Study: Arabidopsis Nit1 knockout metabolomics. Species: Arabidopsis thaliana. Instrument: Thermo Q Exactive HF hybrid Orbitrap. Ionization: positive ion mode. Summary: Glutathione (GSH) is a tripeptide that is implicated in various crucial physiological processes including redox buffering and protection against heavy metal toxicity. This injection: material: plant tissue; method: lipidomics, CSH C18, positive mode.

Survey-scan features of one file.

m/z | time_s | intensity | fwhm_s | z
141.0005 | 17 | 3.1e6 | 25 | 1
214.1054 | 17 | 3.9e5 | 7 | -
202.1260 | 23 | 2.6e6 | 1 | -
196.0462 | 23 | 1.7e6 | 1 | -
194.0846 | 23 | 3.2e6 | 1 | -
399.1220 | 23 | 2.9e6 | 1 | -
287.0550 | 23 | 2.6e6 | 2 | -
570.2185 | 23 | 2.6e6 | 1 | -
236.1677 | 23 | 2.5e6 | 2 | 1
258.1101 | 23 | 1.7e6 | 1 | -
207.0591 | 23 | 1.7e6 | 2 | -
400.1459 | 23 | 1.6e6 | 2 | -
228.1075 | 23 | 1.6e6 | 2 | -
180.0867 | 23 | 1.4e6 | 2 | -
180.0689 | 23 | 1.1e6 | 1 | -
159.0764 | 23 | 8.7e5 | 2 | -
238.0927 | 23 | 8.6e5 | 2 | -
561.1585 | 23 | 6.5e5 | 2 | -
325.1134 | 23 | 6.3e5 | 2 | -
127.0391 | 23 | 4.9e5 | 1 | -
133.0608 | 23 | 4.6e5 | 3 | -
138.1278 | 23 | 3.6e5 | 2 | -
409.1108 | 23 | 3.6e6 | 1 | 1
591.1480 | 23 | 3.4e6 | 1 | 1
332.1342 | 23 | 3.2e6 | 2 | -
230.9904 | 23 | 3.2e6 | 1 | -
219.0268 | 23 | 3.1e6 | 1 | -
249.0373 | 23 | 2.3e6 | 1 | -
282.1548 | 23 | 2.1e6 | 1 | -
610.2137 | 23 | 1.5e6 | 1 | 1
158.0812 | 23 | 1.3e6 | 1 | -
146.0601 | 23 | 1.2e6 | 2 | -
469.1112 | 23 | 1.1e6 | 1 | -
540.2447 | 23 | 1.1e6 | 1 | 1
124.0394 | 23 | 9.7e5 | 1 | -
808.3034 | 23 | 9.3e5 | 1 | 1
538.2291 | 23 | 8.5e5 | 1 | -
535.1809 | 23 | 8.0e5 | 1 | -
487.1927 | 23 | 8.0e5 | 2 | -
318.1546 | 23 | 7.2e5 | 1 | -
352.1505 | 23 | 6.8e5 | 1 | -
621.1583 | 23 | 6.8e5 | 1 | -
573.1372 | 23 | 6.6e5 | 1 | -
508.1224 | 23 | 6.6e5 | 2 | -
422.1659 | 23 | 6.0e5 | 1 | -
236.1138 | 23 | 5.4e5 | 1 | -
325.1397 | 23 | 5.1e5 | 1 | -
593.1856 | 23 | 4.8e5 | 1 | -
162.0761 | 23 | 4.2e5 | 1 | -
343.1179 | 23 | 3.8e5 | 1 | -
130.0863 | 23 | 3.8e5 | 5 | -
164.0741 | 23 | 3.5e5 | 3 | -
144.0655 | 23 | 3.3e5 | 2 | -
303.0844 | 24 | 3.3e6 | 1 | -
302.1347 | 24 | 1.7e6 | 1 | -
392.0744 | 24 | 1.7e6 | 1 | -
829.2323 | 24 | 1.7e6 | 1 | -
291.0842 | 24 | 1.5e6 | 3 | -
126.9990 | 24 | 1.5e6 | 2 | -
362.0639 | 24 | 1.3e6 | 2 | -
337.0720 | 24 | 1.1e6 | 2 | -
145.0096 | 24 | 1.1e6 | 2 | -
373.0799 | 24 | 1.0e6 | 2 | -
339.0845 | 24 | 1.0e6 | 1 | -
136.0792 | 24 | 9.2e5 | 2 | -
307.0791 | 24 | 9.1e5 | 1 | -
187.0570 | 24 | 8.8e5 | 2 | -
186.0362 | 24 | 7.0e5 | 2 | -
377.0747 | 24 | 6.4e5 | 1 | -
136.0619 | 24 | 6.3e5 | 1 | -
170.0231 | 24 | 5.8e5 | 2 | -
559.1584 | 24 | 5.8e5 | 2 | -
141.0659 | 24 | 5.3e5 | 1 | -
266.1500 | 24 | 4.6e5 | 1 | -
615.1690 | 24 | 4.5e5 | 2 | -
442.7695 | 24 | 4.0e5 | 1 | -
193.1259 | 24 | 4.0e5 | 3 | -
168.0255 | 24 | 3.5e6 | 2 | -
143.0817 | 24 | 3.3e6 | 2 | 1
240.8663 | 24 | 2.9e6 | 2 | -
121.0649 | 24 | 1.5e6 | 2 | 1
364.0830 | 24 | 1.2e6 | 2 | -
341.8180 | 24 | 1.0e6 | 2 | -
146.0925 | 24 | 9.6e5 | 2 | -
351.1058 | 24 | 6.3e5 | 2 | -
138.0915 | 24 | 6.1e5 | 5 | -
150.1126 | 24 | 5.6e5 | 2 | -
242.8646 | 24 | 5.5e5 | 2 | -
209.0521 | 24 | 3.5e5 | 1 | -
379.0428 | 24 | 3.6e6 | 3 | 1
170.0663 | 24 | 3.5e6 | 3 | -
223.8762 | 24 | 2.6e6 | 2 | -
416.9987 | 24 | 1.6e6 | 2 | 1
254.1613 | 24 | 1.4e6 | 2 | -
141.9130 | 24 | 1.1e6 | 2 | -
307.1768 | 24 | 1.1e6 | 2 | -
122.9246 | 24 | 1.0e6 | 2 | -
150.0776 | 24 | 9.8e5 | 2 | -
234.1255 | 24 | 9.7e5 | 2 | -
192.1420 | 24 | 9.6e5 | 2 | -
145.1449 | 24 | 9.6e5 | 2 | -
152.0359 | 24 | 9.1e5 | 2 | -
173.1399 | 24 | 8.8e5 | 2 | -
201.0889 | 24 | 6.1e5 | 2 | -
393.1349 | 24 | 5.8e5 | 3 | -
222.9884 | 24 | 5.5e5 | 2 | -
172.0638 | 24 | 5.4e5 | 3 | -
185.0325 | 24 | 5.3e5 | 2 | -
132.1264 | 24 | 4.9e5 | 2 | -
160.1082 | 24 | 4.3e5 | 2 | -
401.0249 | 24 | 4.3e5 | 2 | -
171.0666 | 24 | 4.1e5 | 3 | -
188.0769 | 24 | 4.0e5 | 2 | -
265.0156 | 24 | 3.7e5 | 2 | -
241.1549 | 24 | 3.4e5 | 2 | -
188.0708 | 24 | 3.3e5 | 3 | -
395.1316 | 24 | 3.2e5 | 2 | -
156.0422 | 25 | 1.0e6 | 2 | -
132.1020 | 25 | 6.5e5 | 3 | -
188.1758 | 25 | 5.4e5 | 2 | -
291.1817 | 25 | 4.2e5 | 3 | -
236.1407 | 25 | 3.4e5 | 2 | -
202.0300 | 25 | 3.2e5 | 2 | -
125.9864 | 25 | 3.7e6 | 2 | -
184.0195 | 25 | 2.8e6 | 2 | -
166.0864 | 25 | 2.3e6 | 4 | 1
189.0525 | 25 | 1.4e6 | 2 | -
233.0791 | 25 | 1.2e6 | 2 | -
139.0503 | 25 | 9.6e5 | 2 | -
220.1182 | 25 | 9.4e5 | 3 | -
335.1106 | 25 | 8.2e5 | 3 | -
142.9766 | 25 | 6.0e5 | 2 | -
148.1140 | 25 | 4.9e5 | 2 | -
121.0398 | 25 | 4.9e5 | 2 | -
205.0974 | 25 | 4.6e5 | 6 | -
239.1490 | 25 | 4.0e5 | 2 | -
168.9212 | 25 | 3.4e5 | 2 | -
179.1179 | 25 | 3.3e5 | 2 | -
167.0129 | 26 | 2.6e6 | 3 | -
229.0376 | 26 | 1.4e6 | 3 | -
245.0060 | 26 | 1.2e6 | 2 | -
195.1230 | 26 | 1.1e6 | 2 | -
305.1000 | 26 | 8.2e5 | 2 | -
186.0440 | 26 | 7.4e5 | 2 | -
275.0431 | 26 | 7.1e5 | 3 | -
184.0032 | 26 | 6.4e5 | 2 | -
170.0812 | 26 | 5.6e5 | 2 | -
145.0174 | 26 | 4.8e5 | 3 | -
129.0377 | 26 | 4.3e5 | 3 | -
143.9969 | 26 | 4.2e5 | 3 | -
245.0324 | 26 | 3.8e5 | 2 | -
200.0739 | 26 | 1.2e6 | 3 | -
323.0531 | 26 | 5.8e5 | 3 | -
255.9444 | 26 | 3.6e5 | 2 | -
150.0551 | 26 | 3.6e5 | 2 | -
168.0657 | 26 | 3.4e5 | 2 | -
339.0700 | 26 | 3.3e5 | 6 | -
259.0481 | 27 | 1.8e6 | 3 | -
432.1862 | 27 | 5.3e5 | 3 | -
363.1419 | 27 | 3.6e5 | 2 | -
409.1626 | 27 | 3.9e6 | 2 | 1
335.1603 | 27 | 3.1e6 | 2 | 1
319.1154 | 27 | 2.7e6 | 2 | 1
464.2128 | 27 | 2.7e6 | 2 | 1
221.0922 | 27 | 2.4e6 | 2 | -
404.2280 | 27 | 2.2e6 | 2 | 1
323.0894 | 27 | 2.1e6 | 2 | 1
344.0534 | 27 | 1.9e6 | 2 | 1
610.2134 | 27 | 1.8e6 | 2 | 1
561.3054 | 27 | 1.8e6 | 2 | 1
146.0602 | 27 | 1.6e6 | 2 | -
517.2033 | 27 | 1.5e6 | 2 | 1
191.1431 | 27 | 1.5e6 | 2 | -
371.1467 | 27 | 1.5e6 | 2 | 1
829.2322 | 27 | 1.5e6 | 2 | 1
432.2594 | 27 | 1.4e6 | 2 | -
389.1575 | 27 | 1.4e6 | 3 | 1
188.1105 | 27 | 1.3e6 | 2 | -
302.1599 | 27 | 1.3e6 | 2 | -
209.1538 | 27 | 1.3e6 | 2 | -
387.2015 | 27 | 1.3e6 | 2 | 1
225.1485 | 27 | 1.1e6 | 2 | -
371.2065 | 27 | 1.1e6 | 2 | -
209.1174 | 27 | 1.1e6 | 2 | -
439.1369 | 27 | 1.1e6 | 3 | 1
239.0915 | 27 | 1.0e6 | 2 | -
182.0813 | 27 | 9.3e5 | 2 | -
191.0816 | 27 | 9.2e5 | 2 | -
808.3033 | 27 | 9.2e5 | 2 | -
133.1012 | 27 | 9.1e5 | 2 | -
387.1416 | 27 | 8.6e5 | 3 | -
298.0970 | 27 | 8.6e5 | 2 | -
404.1916 | 27 | 8.4e5 | 2 | -
416.2642 | 27 | 7.9e5 | 2 | -
137.0962 | 27 | 7.8e5 | 2 | -
373.1157 | 27 | 7.5e5 | 2 | -
406.2074 | 27 | 7.0e5 | 2 | -
323.2584 | 27 | 6.9e5 | 2 | -
192.0655 | 27 | 6.5e5 | 2 | -
427.1738 | 27 | 6.4e5 | 2 | -
345.1315 | 27 | 6.4e5 | 2 | -
237.1116 | 27 | 6.2e5 | 3 | -
333.1313 | 27 | 6.1e5 | 2 | -
323.1240 | 27 | 6.1e5 | 2 | -
427.1368 | 27 | 6.0e5 | 2 | -
321.1445 | 27 | 5.9e5 | 2 | -
298.1862 | 27 | 5.7e5 | 2 | -
365.1709 | 27 | 5.5e5 | 2 | -
351.1552 | 27 | 5.5e5 | 2 | -
573.2682 | 27 | 5.5e5 | 2 | -
423.1417 | 27 | 5.3e5 | 3 | -
164.0707 | 27 | 5.3e5 | 2 | -
305.2478 | 27 | 5.2e5 | 2 | -
566.3090 | 27 | 5.2e5 | 1 | -
170.1176 | 27 | 5.2e5 | 2 | -
180.1020 | 27 | 5.1e5 | 2 | -
385.1265 | 27 | 5.1e5 | 2 | -
213.0907 | 27 | 5.1e5 | 2 | -
350.2177 | 27 | 5.0e5 | 2 | -
317.1003 | 27 | 4.9e5 | 3 | -
167.1068 | 27 | 4.9e5 | 4 | -
437.1211 | 27 | 4.5e5 | 3 | -
357.1316 | 27 | 4.2e5 | 2 | -
257.1020 | 27 | 4.2e5 | 2 | -
362.1001 | 27 | 4.1e5 | 2 | -
380.1919 | 27 | 4.0e5 | 3 | -
219.1127 | 27 | 3.9e5 | 2 | -
355.1159 | 27 | 3.9e5 | 2 | -
269.0787 | 27 | 3.9e5 | 2 | -
418.2073 | 27 | 3.9e5 | 2 | -
401.1218 | 27 | 3.6e5 | 1 | -
149.0962 | 27 | 3.6e5 | 2 | -
397.1263 | 27 | 3.5e5 | 3 | -
406.2435 | 27 | 3.5e5 | 2 | -
145.0762 | 27 | 3.3e5 | 2 | -
369.1915 | 27 | 3.3e5 | 2 | -
398.1669 | 27 | 3.2e5 | 2 | -
467.1685 | 27 | 3.1e5 | 2 | -
133.0761 | 27 | 3.2e6 | 2 | -
235.1805 | 27 | 2.2e6 | 2 | -
409.1835 | 27 | 2.2e6 | 2 | 1
164.0199 | 27 | 2.0e6 | 2 | -
172.1332 | 27 | 1.5e6 | 2 | -
504.2805 | 27 | 1.4e6 | 2 | -
374.0638 | 27 | 1.2e6 | 2 | -
543.3142 | 27 | 1.2e6 | 2 | -
503.3216 | 27 | 1.0e6 | 2 | -
538.1327 | 27 | 9.5e5 | 2 | 1
638.2450 | 27 | 9.3e5 | 2 | -
557.2733 | 27 | 8.4e5 | 2 | -
285.1100 | 27 | 7.5e5 | 2 | -
231.1226 | 27 | 7.0e5 | 2 | -
229.1436 | 27 | 6.8e5 | 2 | -
198.1490 | 27 | 6.2e5 | 2 | -
189.1275 | 27 | 5.8e5 | 2 | -
183.1017 | 27 | 5.3e5 | 2 | -
223.1330 | 27 | 4.8e5 | 3 | -
413.2303 | 27 | 4.7e5 | 2 | -
272.1493 | 27 | 4.3e5 | 3 | -
261.1336 | 27 | 4.1e5 | 2 | -
615.1690 | 27 | 4.1e5 | 2 | -
225.1122 | 27 | 4.1e5 | 2 | -
299.0895 | 27 | 3.9e5 | 2 | -
241.1434 | 27 | 3.8e5 | 4 | -
215.1277 | 27 | 3.8e5 | 2 | -
216.1595 | 27 | 3.8e5 | 2 | -
135.1169 | 27 | 3.7e5 | 3 | -
281.1386 | 27 | 3.6e5 | 4 | -
358.1494 | 27 | 3.6e5 | 4 | -
316.2122 | 27 | 3.6e5 | 2 | -
342.2278 | 27 | 3.6e5 | 2 | -
163.1118 | 27 | 3.4e5 | 2 | -
147.0554 | 27 | 3.4e5 | 2 | -
153.1275 | 27 | 3.4e5 | 2 | -
353.1351 | 27 | 3.2e5 | 2 | -
535.1814 | 27 | 3.2e5 | 2 | -
267.1227 | 27 | 3.2e5 | 5 | -
258.1337 | 28 | 1.2e6 | 2 | -
336.1079 | 28 | 8.2e5 | 2 | -
279.0631 | 28 | 8.0e5 | 2 | -
215.9914 | 28 | 7.1e5 | 2 | -
438.2338 | 28 | 6.8e5 | 2 | -
381.1658 | 28 | 4.7e5 | 2 | -
151.1118 | 28 | 3.5e5 | 2 | -
242.1389 | 28 | 3.3e5 | 3 | -
169.1224 | 28 | 3.3e5 | 2 | -
223.0934 | 28 | 3.0e6 | 2 | -
286.1652 | 28 | 9.3e5 | 2 | -
179.0348 | 28 | 9.1e5 | 2 | -
212.0921 | 28 | 6.3e5 | 2 | -
218.1211 | 28 | 5.0e5 | 3 | -
298.1649 | 28 | 4.9e5 | 4 | -
300.1808 | 28 | 4.6e5 | 4 | -
225.0893 | 28 | 3.2e5 | 2 | -
239.1280 | 29 | 3.2e6 | 2 | 1
242.1752 | 29 | 2.6e6 | 2 | 1
256.1545 | 29 | 1.8e6 | 2 | 1
203.1214 | 29 | 1.6e6 | 2 | -
236.1130 | 29 | 1.1e6 | 2 | -
251.1855 | 29 | 1.0e6 | 2 | -
277.0839 | 29 | 1.0e6 | 2 | -
212.1649 | 29 | 9.3e5 | 2 | -
179.1068 | 29 | 8.6e5 | 3 | -
230.1752 | 29 | 6.2e5 | 1 | -
443.1682 | 29 | 5.4e5 | 2 | -
236.0921 | 29 | 5.2e5 | 1 | -
159.0653 | 29 | 3.9e5 | 1 | -
284.1495 | 29 | 3.5e5 | 3 | -
251.1278 | 29 | 3.3e5 | 4 | -
200.1646 | 29 | 2.3e6 | 2 | 1
284.1858 | 29 | 1.6e6 | 2 | 1
217.1072 | 29 | 1.0e6 | 2 | -
180.0657 | 29 | 7.7e5 | 2 | -
152.0708 | 29 | 7.4e5 | 2 | -
270.1703 | 29 | 4.9e5 | 4 | -
306.1913 | 29 | 4.5e5 | 3 | -
253.1434 | 29 | 4.3e5 | 4 | -
265.1435 | 29 | 4.2e5 | 6 | -
238.1206 | 29 | 3.6e5 | 2 | -
268.1549 | 29 | 3.4e5 | 3 | -
447.1769 | 29 | 3.2e5 | 2 | -
245.2227 | 29 | 3.2e5 | 2 | -
310.1649 | 29 | 3.1e5 | 3 | -
209.2015 | 30 | 2.8e6 | 2 | 1
216.1959 | 30 | 2.1e6 | 2 | -
163.1329 | 30 | 1.9e6 | 21 | 1
327.1207 | 30 | 4.8e5 | 3 | -
326.1964 | 30 | 4.0e5 | 4 | -
267.1593 | 30 | 3.6e5 | 4 | -
312.1806 | 30 | 3.3e5 | 6 | -
181.1224 | 30 | 1.2e6 | 4 | 1
168.1021 | 30 | 6.4e5 | 2 | -
282.1702 | 30 | 3.8e5 | 5 | -
289.2488 | 30 | 3.1e6 | 2 | -
207.1593 | 30 | 1.8e6 | 2 | -
206.0671 | 30 | 7.2e5 | 2 | -
154.1228 | 30 | 5.7e5 | 1 | -
211.1333 | 30 | 5.5e5 | 3 | -
224.1858 | 30 | 5.5e5 | 2 | -
266.1729 | 30 | 5.1e5 | 2 | -
144.9823 | 30 | 4.4e5 | 31 | -
273.1852 | 30 | 4.3e5 | 2 | -
180.1596 | 30 | 4.1e5 | 3 | -
232.1910 | 30 | 3.8e5 | 1 | -
312.2171 | 30 | 3.4e5 | 5 | -
227.1279 | 31 | 1.4e6 | 2 | 1
246.1702 | 31 | 8.5e5 | 2 | -
229.1437 | 31 | 6.8e5 | 2 | -
195.1019 | 31 | 6.0e5 | 2 | -
214.1798 | 31 | 5.2e5 | 3 | -
282.2046 | 31 | 4.9e5 | 3 | -
249.1487 | 31 | 3.2e5 | 7 | -
230.2117 | 31 | 9.6e5 | 1 | -
237.1486 | 31 | 7.8e5 | 2 | 1
278.1601 | 31 | 5.9e5 | 2 | -
681.4011 | 31 | 3.5e5 | 3 | 1
158.0965 | 32 | 2.2e6 | 2 | -
649.4105 | 32 | 3.8e5 | 3 | 1
130.0653 | 32 | 3.2e5 | 2 | -
220.0827 | 32 | 3.5e6 | 2 | 1
225.1963 | 32 | 8.5e5 | 2 | -
214.9174 | 32 | 6.1e5 | 14 | -
292.2637 | 33 | 3.7e5 | 2 | -
187.1265 | 34 | 1.9e6 | 2 | 1
193.1589 | 34 | 1.8e6 | 3 | 1
211.1696 | 34 | 1.7e6 | 3 | 1
173.1651 | 34 | 1.6e6 | 2 | -
175.1483 | 34 | 1.1e6 | 3 | 1
407.2584 | 34 | 9.0e5 | 3 | 1
190.1263 | 34 | 7.6e5 | 1 | -
272.2335 | 34 | 4.1e5 | 3 | -
381.2429 | 34 | 3.4e5 | 4 | -
292.1757 | 34 | 1.8e6 | 2 | 1
215.1275 | 34 | 4.2e5 | 2 | -
163.0755 | 34 | 3.2e5 | 2 | -
299.2008 | 35 | 1.2e6 | 6 | 2
340.2486 | 35 | 4.6e5 | 3 | -
263.1644 | 35 | 4.2e5 | 2 | -
282.9052 | 35 | 3.9e5 | 14 | -
244.1911 | 35 | 4.9e5 | 2 | -
337.1988 | 35 | 4.3e5 | 2 | -
441.2851 | 35 | 4.2e5 | 1 | -
321.2034 | 35 | 3.3e5 | 2 | -
291.1957 | 36 | 2.1e6 | 2 | 1
279.0936 | 36 | 1.2e6 | 2 | 1
125.9864 | 36 | 9.2e5 | 5 | -
336.2536 | 36 | 6.0e5 | 1 | -
307.2060 | 36 | 5.9e5 | 2 | -
481.2777 | 36 | 4.5e5 | 2 | 1
181.1224 | 36 | 1.6e6 | 2 | 1
228.2324 | 36 | 1.2e6 | 2 | -
272.2223 | 36 | 7.7e5 | 2 | -
254.2117 | 36 | 4.0e5 | 2 | -
255.9443 | 37 | 4.8e5 | 15 | -
192.1385 | 37 | 3.4e5 | 5 | -
260.1495 | 37 | 3.2e5 | 2 | -
243.1229 | 37 | 3.2e5 | 2 | -
149.0235 | 37 | 2.7e6 | 7 | -
229.0685 | 37 | 3.2e5 | 2 | -
343.2958 | 37 | 7.5e5 | 1 | -
